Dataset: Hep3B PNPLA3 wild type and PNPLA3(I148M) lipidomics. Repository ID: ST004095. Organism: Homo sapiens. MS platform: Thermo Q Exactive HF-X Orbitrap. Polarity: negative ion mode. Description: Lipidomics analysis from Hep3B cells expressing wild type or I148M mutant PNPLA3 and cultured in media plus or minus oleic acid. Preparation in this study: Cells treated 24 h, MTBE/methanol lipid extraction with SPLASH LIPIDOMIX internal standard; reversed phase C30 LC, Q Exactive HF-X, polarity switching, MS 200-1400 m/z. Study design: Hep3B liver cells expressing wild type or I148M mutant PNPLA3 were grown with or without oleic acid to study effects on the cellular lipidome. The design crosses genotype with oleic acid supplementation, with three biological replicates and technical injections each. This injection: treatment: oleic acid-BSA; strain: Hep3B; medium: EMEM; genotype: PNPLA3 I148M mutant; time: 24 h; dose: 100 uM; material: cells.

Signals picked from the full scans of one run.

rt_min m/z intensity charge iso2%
9.21 771.578 1.3e5 - -
9.21 875.508 1.2e5 - -
9.21 662.477 1.0e5 1 -
9.21 1011.483 5.5e4 - -
9.21 228.994 3.9e4 - -
9.23 813.491 2.1e5 1 -
9.23 681.615 8.4e4 1 -
9.23 791.488 5.8e4 - -
9.23 359.071 5.7e4 - -
9.24 701.584 3.1e5 1 14
9.24 749.599 1.9e5 - -
9.24 716.532 1.1e5 1 -
9.24 728.603 5.9e4 - -
9.24 875.462 4.9e4 - -
9.24 530.309 4.1e4 - -
9.26 949.513 1.1e5 1 -
9.26 863.505 9.0e4 1 -
9.26 226.965 5.6e4 - -
9.26 242.994 4.8e4 - -
9.27 793.504 1.3e5 - -
9.27 784.520 7.0e4 - -
9.27 943.496 6.5e4 1 -
9.27 794.553 4.2e4 - -
9.27 409.311 4.0e4 - -
9.29 810.534 1.7e5 1 -
9.29 634.445 8.7e4 - -
9.29 859.535 5.0e4 - -
9.29 243.160 4.9e4 - -
9.30 657.499 1.4e5 1 -
9.30 846.500 9.7e4 - -
9.30 214.499 7.7e4 - -
9.30 868.571 5.4e4 - -
9.33 1054.653 3.1e5 1 20
9.33 898.561 1.4e5 1 -
9.33 559.400 7.0e4 - -
9.33 629.443 4.7e4 - -
9.33 731.487 3.8e4 - -
9.36 889.521 9.3e4 - -
9.38 831.503 4.4e4 - -
9.38 514.893 4.2e4 - -
9.39 916.532 1.1e5 - -
9.39 918.546 5.2e4 - -
9.41 275.076 6.3e4 - -
9.42 839.506 2.0e5 1 -
9.42 1287.742 6.4e4 - -
9.42 975.481 4.9e4 - -
9.42 953.481 4.4e4 - -
9.42 1037.450 4.0e4 - -
9.44 836.546 1.5e5 - -
9.44 907.493 8.2e4 1 -
9.44 917.536 7.4e4 - -
9.44 1086.679 7.1e4 1 -
9.44 901.476 4.8e4 - -
9.44 356.144 4.7e4 - -
9.44 969.464 4.5e4 - -
9.44 783.587 4.4e4 - -
9.44 474.286 3.7e4 - -
9.45 248.973 2.0e5 - -
9.45 214.499 8.6e4 - -
9.45 878.471 6.4e4 - -
9.45 866.517 6.1e4 1 -
9.45 788.524 6.0e4 - -
9.45 885.493 6.0e4 - -
9.45 285.207 4.6e4 - -
9.45 212.964 4.3e4 - -
9.45 1082.433 3.7e4 - -
9.47 771.565 1.5e5 - -
9.47 696.542 6.4e4 - -
9.47 946.459 4.8e4 - -
9.48 661.465 1.2e5 - -
9.48 754.503 1.1e5 1 -
9.48 214.504 8.0e4 - -
9.48 786.531 5.4e4 - -
9.48 1020.464 5.1e4 - -
9.48 239.129 3.7e4 - -
9.50 688.492 3.0e5 1 11
9.50 884.489 1.5e5 - -
9.50 837.549 8.0e4 - -
9.50 401.082 5.1e4 - -
9.51 210.883 3.1e5 - -
9.51 233.930 1.4e5 - -
9.51 216.879 1.1e5 - -
9.51 748.592 6.2e4 - -
9.51 772.565 5.2e4 - -
9.51 369.338 5.2e4 - -
9.53 952.475 7.9e4 - -
9.53 829.482 7.0e4 - -
9.53 818.509 5.5e4 - -
9.53 737.580 5.3e4 - -
9.53 896.467 5.0e4 - -
9.53 228.994 3.9e4 - -
9.55 975.523 6.7e4 - -
9.56 680.467 7.7e4 - -
9.57 828.480 1.3e5 - -
9.57 706.467 1.1e5 1 -
9.57 608.451 8.8e4 - -
9.57 834.536 6.6e4 - -
9.57 820.570 4.0e4 - -
9.59 540.463 4.2e4 - -
9.59 666.493 4.1e4 - -
9.60 564.403 2.3e5 1 -
9.60 652.456 5.1e4 - -
9.62 721.551 2.8e5 1 -
9.62 660.461 2.6e5 - -
9.62 733.504 1.4e5 1 -
9.62 818.555 5.9e4 - -
9.62 813.546 4.4e4 - -
9.62 935.587 4.4e4 - -
9.62 870.523 4.0e4 - -
9.64 778.464 3.8e4 - -
9.65 892.601 4.3e4 - -
9.65 243.160 4.1e4 - -
9.65 299.259 3.9e4 - -
9.66 218.877 3.9e4 - -
9.68 874.561 2.3e5 1 25
9.68 486.997 5.0e4 - -
9.68 730.504 3.7e4 - -
9.68 1019.223 3.7e4 - -
9.69 978.491 7.9e4 - -
9.71 951.234 1.0e5 1 94
9.71 854.496 9.6e4 1 -
9.71 223.028 5.1e4 - -
9.73 744.595 5.7e4 - -
9.74 910.504 1.3e5 - -
9.74 972.475 6.7e4 - -
9.74 889.519 5.8e4 - -
9.75 925.507 3.2e5 1 -
9.75 808.506 2.9e5 - -
9.75 827.554 1.4e5 - -
9.75 573.416 1.4e5 - -
9.75 780.518 1.4e5 1 -
9.75 993.493 1.0e5 - -
9.75 893.535 8.0e4 - -
9.75 987.474 7.6e4 - -
9.75 1038.659 7.2e4 - -
9.75 313.238 7.0e4 - -
9.75 905.491 5.0e4 - -
9.75 888.509 4.8e4 - -
9.75 901.507 4.7e4 - -
9.77 693.472 3.6e5 1 -
9.77 777.539 3.3e5 - -
9.77 1339.734 1.5e5 1 -
9.77 793.504 1.2e5 1 -
9.77 775.616 7.2e4 - -
9.77 1588.050 6.2e4 - -
9.77 960.519 4.6e4 - -
9.77 798.601 4.4e4 - -
9.79 1225.743 1.5e5 1 -
9.80 804.481 1.3e5 - -
9.80 904.487 8.0e4 - -
9.80 743.634 7.1e4 - -
9.80 911.507 6.5e4 - -
9.82 727.648 1.3e5 - -
9.82 892.532 1.1e5 - -
9.83 900.576 1.1e5 - -
9.83 765.576 8.9e4 - -
9.83 844.524 6.0e4 - -
9.83 297.162 5.5e4 - -
9.84 714.508 3.0e5 1 -
9.84 495.478 6.7e4 - -
9.86 869.529 1.1e5 - -
9.86 1572.083 9.5e4 1 -
9.86 271.228 6.8e4 - -
9.86 302.832 6.5e4 - -
9.88 819.519 3.4e5 1 -
9.88 1613.064 2.1e5 1 40
9.88 764.525 1.9e5 - -
9.88 884.027 1.8e5 - -
9.88 214.501 1.7e5 - -
9.88 481.332 1.6e5 1 -
9.88 1087.494 1.5e5 1 -
9.88 875.932 1.4e5 - -
9.88 891.237 1.4e5 - -
9.88 901.506 1.3e5 - -
9.88 1790.053 1.1e5 1 -
9.88 220.883 6.8e4 - -
9.88 764.606 6.7e4 - -
9.88 830.595 5.9e4 - -
9.88 744.596 5.6e4 - -
9.88 383.353 5.6e4 - -
9.89 1768.073 3.5e5 1 60
9.89 1013.493 2.5e5 1 -
9.89 473.282 1.8e5 - -
9.89 884.437 1.4e5 - -
9.89 727.600 1.2e5 1 -
9.89 883.067 1.1e5 - -
9.89 220.877 9.4e4 - -
9.89 935.548 8.9e4 - -
9.89 967.496 7.3e4 - -
9.90 1081.478 1.2e5 1 -
9.90 220.889 7.6e4 - -
9.90 1155.481 7.5e4 1 -
9.90 207.088 7.0e4 - -
9.90 831.646 6.7e4 - -
9.90 787.475 5.5e4 - -
9.92 440.419 4.9e4 - -
9.93 743.595 1.2e5 - -
9.93 244.985 1.1e5 - -
9.93 211.097 4.3e4 - -
9.95 836.545 2.0e5 - -
